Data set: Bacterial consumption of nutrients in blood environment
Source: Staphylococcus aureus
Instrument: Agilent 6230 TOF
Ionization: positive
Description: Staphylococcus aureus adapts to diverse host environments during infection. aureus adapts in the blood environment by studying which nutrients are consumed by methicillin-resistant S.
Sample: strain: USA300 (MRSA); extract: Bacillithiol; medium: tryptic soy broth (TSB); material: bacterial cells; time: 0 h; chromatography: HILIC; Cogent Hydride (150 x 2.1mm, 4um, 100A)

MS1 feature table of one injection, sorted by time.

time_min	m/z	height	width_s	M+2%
2.76	142.118	8.0e3	50	-
2.76	216.111	7.5e3	15	-
2.76	679.450	7.3e3	27	-
2.77	506.214	8.0e3	5	-
2.79	394.176	2.2e4	11	-
2.79	270.111	9.0e3	26	-
2.81	490.226	1.3e4	79	-
2.81	325.050	9.3e3	63	-
2.81	230.179	7.4e3	10	-
2.82	256.182	1.1e4	15	-
2.82	506.367	7.4e3	48	-
2.84	306.086	1.2e4	7	-
2.84	360.164	9.9e3	9	-
2.84	136.065	7.5e3	87	-
2.84	644.538	7.5e3	16	-
2.84	206.142	7.1e3	40	-
2.86	463.326	1.0e4	8	-
2.86	403.230	9.1e3	22	-
2.87	711.096	1.6e4	278	-
2.87	423.070	1.4e4	7	-
2.87	347.112	8.2e3	8	-
2.89	385.349	2.0e4	214	-
2.89	709.507	1.6e4	115	-
2.89	533.433	1.6e4	87	-
2.89	360.159	9.7e3	9	-
2.89	460.308	8.3e3	98	-
2.89	181.115	7.5e3	12	-
2.89	584.473	7.2e3	69	-
2.91	726.527	2.8e4	103	-
2.91	344.082	9.0e3	146	-
2.91	479.308	8.4e3	17	-
2.91	361.223	8.2e3	11	-
2.91	305.245	7.7e3	9	-
2.91	377.202	7.1e3	19	-
2.92	350.329	3.3e4	319	-
2.92	344.231	2.3e4	30	-
2.92	298.118	1.5e4	21	-
2.92	413.300	1.3e4	8	-
2.92	310.313	8.8e3	164	-
2.94	391.290	2.8e4	168	-
